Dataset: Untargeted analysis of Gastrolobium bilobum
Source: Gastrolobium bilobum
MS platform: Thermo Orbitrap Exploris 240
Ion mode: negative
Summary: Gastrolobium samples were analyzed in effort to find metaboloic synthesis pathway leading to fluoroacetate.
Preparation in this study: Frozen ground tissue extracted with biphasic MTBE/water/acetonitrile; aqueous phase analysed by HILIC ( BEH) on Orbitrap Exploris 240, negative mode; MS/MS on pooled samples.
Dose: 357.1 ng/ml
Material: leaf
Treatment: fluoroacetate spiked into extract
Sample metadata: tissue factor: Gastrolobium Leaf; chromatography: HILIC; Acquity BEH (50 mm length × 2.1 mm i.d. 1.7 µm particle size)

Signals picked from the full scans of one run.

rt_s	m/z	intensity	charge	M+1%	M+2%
9	593.1227	7.3e4	-	-	-
9	58.6057	7.2e4	-	-	-
9	65.2653	6.5e4	-	-	-
9	340.8367	5.7e4	-	-	-
9	171.9317	5.4e4	-	-	-
9	145.9497	5.3e4	-	-	-
9	91.0003	3.5e5	-	-	-
9	335.8910	3.4e5	1	12	-
9	586.3741	3.0e5	-	-	-
9	172.9579	1.4e5	-	-	-
9	218.9634	1.4e5	-	-	-
9	177.9031	1.4e5	-	-	-
9	461.1159	1.2e5	-	-	-
9	174.9261	1.2e5	-	-	-
9	239.9031	7.9e4	-	-	-
9	187.0976	7.8e4	-	-	-
9	331.9325	7.7e4	-	-	-
9	313.0787	7.0e4	-	-	-
9	281.9501	6.6e4	-	-	-
9	264.9344	6.4e4	-	-	-
9	681.2970	5.8e4	-	-	-
9	147.9469	5.7e4	-	-	-
9	383.8802	5.2e4	-	-	-
9	130.9365	4.5e4	-	-	-
9	129.9758	5.3e5	-	-	-
9	101.9337	2.9e5	-	-	-
9	339.2332	2.4e5	-	-	-
9	489.3954	1.8e5	1	38	-
9	545.2989	1.6e5	1	33	-
9	236.9528	8.4e4	-	-	-
9	601.3612	8.1e4	-	-	-
9	274.8905	7.8e4	-	-	-
9	367.9065	7.4e4	-	-	-
9	619.3716	7.2e4	-	-	-
9	163.9857	6.0e4	-	-	-
9	553.2885	5.8e4	-	-	-
9	491.3741	5.8e4	-	-	-
9	147.9269	4.9e4	-	-	-
9	165.0408	4.9e4	-	-	-
10	250.1449	4.7e5	1	15	-
10	220.1469	3.8e5	1	19	-
10	117.0193	2.0e5	-	-	-
10	171.9469	2.0e5	-	-	-
10	273.8911	1.9e5	-	-	-
10	223.9086	1.4e5	-	-	-
10	316.0176	1.3e5	-	-	-
10	195.9058	1.1e5	-	-	-
10	602.3681	9.6e4	-	-	-
10	133.0143	7.6e4	-	-	-
10	363.2002	6.5e4	-	-	-
10	241.0491	5.6e4	-	-	-
10	635.3673	4.7e4	-	-	-
10	353.2150	4.4e4	-	-	-
10	299.9192	5.3e5	1	13	-
10	191.0562	1.4e5	-	-	-
10	547.3150	8.6e4	-	-	-
10	630.3864	8.4e4	-	-	-
10	168.9894	8.3e4	-	-	-
10	87.0087	8.0e4	-	-	-
10	521.3553	6.8e4	-	-	-
10	359.0843	6.7e4	-	-	-
10	417.2715	6.3e4	-	-	-
10	231.9166	6.1e4	-	-	-
10	603.3771	5.5e5	1	42	-
10	489.2775	5.4e5	1	27	34
10	495.3693	2.5e5	1	33	-
10	148.0544	1.4e5	-	-	-
10	277.9081	1.3e5	-	-	-
10	98.9392	1.3e5	-	-	-
10	537.2939	1.1e5	1	24	-
10	191.0197	1.0e5	-	-	-
10	148.0502	1.0e5	-	-	-
10	346.1774	9.9e4	-	-	-
10	564.3438	9.6e4	-	-	-
10	63.0440	9.4e4	-	-	-
10	599.3808	8.1e4	-	-	-
10	263.1652	7.4e4	-	-	-
10	145.9418	6.1e4	-	-	-
10	259.0302	5.1e4	-	-	-
10	297.9246	4.9e4	-	-	-
10	351.8673	4.5e4	-	-	-
10	382.3328	4.4e5	1	25	-
10	257.0346	3.7e5	-	-	-
10	145.9236	2.9e5	-	-	-
10	412.1923	2.6e5	1	30	-
10	580.3388	2.3e5	1	40	-
10	277.1843	2.2e5	-	-	-
10	195.1390	2.2e5	-	-	-
10	530.0856	1.8e5	-	-	-
10	216.0877	1.5e5	-	-	-
10	399.3227	1.3e5	-	-	-
10	384.1649	1.3e5	-	-	-
10	63.9926	1.3e5	-	-	-
10	142.9290	1.3e5	-	-	-
10	372.3041	1.2e5	-	-	-
10	338.1611	1.2e5	-	-	-
10	353.2012	1.2e5	-	-	-
10	315.8932	1.0e5	-	-	-
10	98.9558	1.0e5	-	-	-
10	432.3329	9.8e4	-	-	-
10	305.2157	9.3e4	-	-	-
10	335.1289	8.7e4	-	-	-
10	556.4581	7.8e4	-	-	-
10	511.3278	7.4e4	-	-	-
10	227.0583	7.3e4	-	-	-
10	401.1573	7.0e4	-	-	-
10	157.9314	6.5e4	-	-	-
10	135.0121	5.5e4	-	-	-
10	374.3012	5.4e4	-	-	-
10	177.0957	5.3e4	-	-	-
10	98.9067	4.5e4	-	-	-
10	311.1687	4.8e5	1	17	-
10	325.1844	3.6e5	1	24	-
10	80.9748	3.2e5	-	-	-
10	297.1531	3.0e5	1	15	-
10	383.1906	2.3e5	1	24	-
10	395.2441	2.2e5	-	-	-
10	528.0877	1.8e5	-	-	-
10	189.9316	1.8e5	-	-	-
10	393.1964	1.8e5	-	-	-
10	211.1339	1.7e5	-	-	-
10	379.1946	1.6e5	-	-	-
10	503.0665	1.6e5	-	-	-
10	60.7801	1.4e5	-	-	-
10	477.2543	1.3e5	-	-	-
10	165.0191	1.3e5	-	-	-
10	80.9168	1.2e5	-	-	-
10	265.1480	1.2e5	-	-	-
10	339.1999	1.2e5	-	-	-
10	82.9719	1.1e5	-	-	-
10	437.2557	1.1e5	-	-	-
10	269.1312	9.8e4	-	-	-
10	78.9189	9.1e4	-	-	-
10	596.3347	9.1e4	-	-	-
10	166.9479	7.6e4	-	-	-
10	117.9287	7.4e4	-	-	-
10	158.9755	7.3e4	-	-	-
10	102.9319	7.3e4	-	-	-
10	501.0690	7.1e4	-	-	-
10	219.9501	7.1e4	-	-	-
10	88.0040	6.9e4	-	-	-
10	60.5581	5.9e4	-	-	-
10	225.1497	5.7e4	-	-	-
10	305.1508	5.7e4	-	-	-
10	317.1400	5.5e4	-	-	-
10	129.0193	5.3e4	-	-	-
10	145.9309	5.2e4	-	-	-
10	114.9340	4.7e4	-	-	-
10	143.9520	4.5e4	-	-	-
10	395.2916	4.0e5	1	25	-
10	534.9894	3.4e5	1	21	-
10	410.2913	2.3e5	-	-	-
10	355.1583	1.9e5	-	-	-
10	403.3067	1.8e5	-	-	-
10	355.1762	1.4e5	-	-	-
10	294.1347	1.3e5	-	-	-
10	400.2623	1.3e5	-	-	-
10	297.2435	1.2e5	-	-	-
10	171.0662	1.1e5	-	-	-
10	446.2220	1.1e5	-	-	-
10	419.2034	9.7e4	-	-	-
10	273.0981	9.7e4	-	-	-
10	194.0822	9.4e4	-	-	-
10	540.9823	9.3e4	-	-	-
10	440.2240	8.7e4	-	-	-
10	396.3119	8.1e4	-	-	-
10	62.9854	7.4e4	-	-	-
10	280.1555	7.0e4	-	-	-
10	317.2123	6.2e4	-	-	-
10	199.0069	6.1e4	-	-	-
10	364.2857	5.8e4	-	-	-
10	329.1779	5.5e4	-	-	-
10	103.0037	5.1e4	-	-	-
11	443.3131	4.3e5	1	30	-
11	397.3074	4.2e5	1	25	-
11	398.3276	3.4e5	-	-	-
11	564.0060	3.0e5	1	22	42
11	235.0725	2.0e5	-	-	-
11	377.1970	1.8e5	-	-	-
11	393.2778	1.7e5	-	-	-
11	685.2607	1.6e5	1	42	-
11	271.0824	1.6e5	-	-	-
11	285.9086	1.6e5	-	-	-
11	683.2624	1.4e5	1	58	-
11	562.0081	1.4e5	1	28	-
11	118.9242	7.8e4	-	-	-
11	409.2231	7.6e4	-	-	-
11	441.2977	7.2e4	-	-	-
11	395.2073	6.4e4	-	-	-
11	359.1714	5.9e4	-	-	-
11	177.0919	5.7e4	-	-	-
11	513.0961	5.4e4	-	-	-
11	606.3410	5.1e4	-	-	-
11	166.0510	4.9e4	-	-	-
11	430.3175	4.3e5	-	-	-
11	433.2842	3.2e5	1	25	46
11	195.1026	3.0e5	-	-	-
11	413.3017	1.9e5	1	35	-
11	325.1660	1.8e5	-	-	-
11	341.1971	1.7e5	-	-	-
11	353.1609	1.7e5	-	-	-
11	420.2888	1.5e5	-	-	-
11	308.1503	1.3e5	1	35	-
11	325.2385	1.2e5	-	-	-
11	179.0462	1.2e5	-	-	-
11	386.2823	1.1e5	-	-	-
11	347.1612	1.1e5	-	-	-
11	151.1128	1.0e5	-	-	-
11	397.2054	1.0e5	-	-	-
11	311.1865	9.2e4	-	-	-
11	259.9549	9.1e4	-	-	-
11	185.9473	6.3e4	-	-	-
11	230.0282	5.4e4	-	-	-
11	168.0301	4.8e4	-	-	-
11	311.2229	4.9e5	1	14	-
11	427.2815	3.4e5	1	22	-
11	152.0353	1.5e5	-	-	-
11	432.2714	1.3e5	-	-	-
11	439.3063	1.3e5	-	-	-
11	376.2627	1.1e5	-	-	-
11	309.2072	1.0e5	-	-	-
11	249.9423	9.3e4	-	-	-
11	323.2230	8.8e4	-	-	-
11	444.2969	7.2e4	-	-	-
11	422.2861	7.1e4	-	-	-
11	459.2027	6.6e4	-	-	-
11	465.2929	6.3e4	-	-	-
11	83.0138	6.1e4	-	-	-
11	171.8315	6.0e4	-	-	-
11	354.1309	5.6e4	-	-	-
11	371.1710	5.4e4	-	-	-
11	283.1187	4.6e4	-	-	-
11	418.2732	3.1e5	1	34	28
11	281.1394	2.3e5	-	-	-
11	384.2151	2.2e5	-	-	-
11	297.2072	2.1e5	1	20	-
11	403.2813	1.8e5	-	-	-
11	458.2876	1.3e5	-	-	-
11	220.0978	1.2e5	-	-	-
11	167.8366	1.2e5	-	-	-
11	280.1191	1.0e5	-	-	-
11	297.1707	8.7e4	-	-	-
11	302.0883	8.2e4	-	-	-
11	249.1497	7.8e4	-	-	-
11	232.0978	7.6e4	-	-	-
11	242.9462	7.5e4	-	-	-
11	347.2440	7.1e4	-	-	-
11	387.2870	6.8e4	-	-	-
11	225.0769	4.7e4	-	-	-
11	412.3069	5.5e5	-	-	-
11	295.1551	5.4e5	1	19	-
11	501.2689	4.5e5	1	21	-
11	138.0197	4.3e5	-	-	-
11	165.0305	4.1e5	1	15	-
11	473.2829	3.5e5	-	-	-
11	283.1915	3.4e5	-	-	-
11	238.0721	3.3e5	-	-	-
11	311.1502	2.7e5	-	-	-
11	474.2839	2.1e5	-	-	-
11	518.2590	2.0e5	-	-	-
11	421.1411	1.7e5	-	-	-
11	341.1607	1.6e5	1	27	-
11	385.2348	1.4e5	-	-	-
11	455.2635	1.2e5	-	-	-
11	371.1529	1.2e5	-	-	-
11	327.1811	1.0e5	-	-	-
11	385.2961	1.0e5	-	-	-
11	313.1655	9.6e4	-	-	-
11	281.1757	8.7e4	-	-	-
11	491.2405	8.1e4	-	-	-
11	327.1451	7.1e4	-	-	-
11	423.1389	6.3e4	-	-	-
11	197.0204	6.2e4	-	-	-
11	399.1839	6.1e4	-	-	-
11	251.1655	5.3e4	-	-	-
11	395.1750	5.2e4	-	-	-
11	353.2333	4.5e4	-	-	-
11	271.2279	4.5e5	-	-	-
11	341.1759	2.3e5	-	-	-
11	269.1759	1.7e5	-	-	-
11	325.2023	1.3e5	-	-	-
11	394.2195	1.3e5	-	-	-
11	321.1391	1.1e5	-	-	-
11	337.2020	1.0e5	-	-	-
11	377.2299	1.0e5	-	-	-
11	405.2048	9.6e4	-	-	-
11	417.2608	9.2e4	-	-	-
11	349.8673	8.3e4	-	-	-
11	443.2765	8.1e4	-	-	-
11	425.3273	7.5e4	-	-	-
11	169.0507	7.3e4	-	-	-
11	329.2338	7.0e4	-	-	-
11	343.2492	6.8e4	-	-	-
11	307.0799	6.4e4	-	-	-
11	401.2660	6.4e4	-	-	-
11	380.2809	5.6e4	-	-	-
11	297.1346	5.5e4	-	-	-
11	357.2283	5.3e4	-	-	-
11	323.1500	4.9e4	-	-	-
11	430.2269	5.5e5	1	29	-
11	418.2199	3.2e5	1	23	-
11	240.1605	3.1e5	-	-	-
11	248.0014	2.7e5	-	-	-
11	310.9972	2.7e5	-	-	-
11	403.2082	2.4e5	-	-	-
11	179.0099	2.4e5	-	-	-
11	255.1602	2.3e5	-	-	-
11	309.1709	1.9e5	-	-	-
11	432.3333	1.6e5	-	-	-
11	249.9985	1.1e5	-	-	-
11	312.9941	1.0e5	-	-	-
11	267.1602	8.4e4	-	-	-
11	401.2299	7.9e4	-	-	-
11	283.1551	7.9e4	-	-	-
11	267.9530	6.8e4	-	-	-
11	257.2122	6.6e4	-	-	-
11	492.0960	5.9e4	-	-	-
11	355.2490	5.2e4	-	-	-
11	451.2731	4.8e4	-	-	-
11	227.0612	4.7e4	-	-	-
12	337.1733	5.4e5	1	14	-
12	476.2978	4.9e5	1	29	-
12	274.1773	4.2e5	-	-	-
12	320.1827	4.0e5	-	-	-
12	433.3281	3.5e5	1	29	-
12	416.3384	2.8e5	1	20	-
12	299.1500	2.3e5	1	22	-
12	449.3239	2.2e5	1	24	-
12	241.1445	2.2e5	-	-	-
12	121.0295	2.1e5	-	-	-
12	200.1041	1.8e5	-	-	-
12	310.1541	1.7e5	-	-	-
12	209.1547	1.7e5	-	-	-
12	449.2792	1.4e5	-	-	-
12	406.3093	1.3e5	-	-	-
12	499.1714	1.0e5	-	-	-
12	434.2149	9.1e4	-	-	-
12	267.0663	7.7e4	-	-	-
12	245.0666	7.5e4	-	-	-
12	312.1527	7.1e4	-	-	-
12	203.1036	6.9e4	-	-	-
12	391.2004	6.7e4	-	-	-
12	341.2333	5.9e4	-	-	-
12	184.9843	5.4e4	-	-	-
12	369.2647	5.0e4	-	-	-
12	447.3074	5.1e5	1	32	-
12	219.0985	4.7e5	-	-	-
12	165.0557	4.5e5	1	12	-
12	463.3026	3.9e5	1	26	-
12	99.0200	2.4e5	-	-	-
12	254.1397	1.9e5	-	-	-
12	492.2927	1.1e5	-	-	-
12	199.0612	1.0e5	-	-	-
12	241.0390	9.7e4	-	-	-
12	436.2837	9.2e4	1	39	44
12	287.0445	9.0e4	-	-	-
12	316.1400	5.9e4	-	-	-
12	427.3429	5.5e4	-	-	-
12	259.1186	5.3e4	-	-	-
12	315.0509	4.8e4	-	-	-
12	155.0715	4.4e4	-	-	-
12	446.3125	2.3e5	-	-	-
12	356.1715	1.5e5	-	-	-
12	327.1604	1.3e5	-	-	-
12	169.8341	1.0e5	-	-	-
12	421.2263	8.3e4	-	-	-
12	229.1809	8.2e4	-	-	-
12	407.1688	8.0e4	-	-	-
12	310.2391	7.1e4	-	-	-
12	287.0860	6.3e4	-	-	-
12	176.0353	6.0e4	-	-	-
12	209.0698	5.8e4	-	-	-
12	317.1353	5.7e4	-	-	-
12	181.0870	4.7e4	-	-	-
12	453.2586	2.4e5	1	16	-
12	466.1720	1.6e5	-	-	-
12	483.1621	1.4e5	-	-	-
12	407.2532	1.2e5	1	31	-
12	233.1030	9.8e4	-	-	-
12	439.1909	8.5e4	-	-	-
12	270.1709	7.3e4	-	-	-
12	231.0510	6.8e4	-	-	-
12	485.1954	5.8e4	-	-	-
12	477.2818	5.7e4	-	-	-
12	407.2075	5.4e4	-	-	-
12	479.2981	4.9e4	-	-	-
12	313.2021	4.7e5	-	-	-
12	227.1289	2.1e5	-	-	-
12	303.1562	1.3e5	-	-	-
12	395.2445	1.0e5	-	-	-
12	473.0737	9.9e4	-	-	-
12	284.1141	9.6e4	-	-	-
12	321.2104	8.8e4	-	-	-
12	327.2542	8.0e4	-	-	-
12	66.0098	7.3e4	-	-	-
12	262.1448	4.8e4	-	-	-
12	331.1875	3.9e5	1	18	-
12	313.2386	3.4e5	1	25	-
12	183.0047	3.0e5	-	-	-
12	500.0923	2.9e5	1	22	88
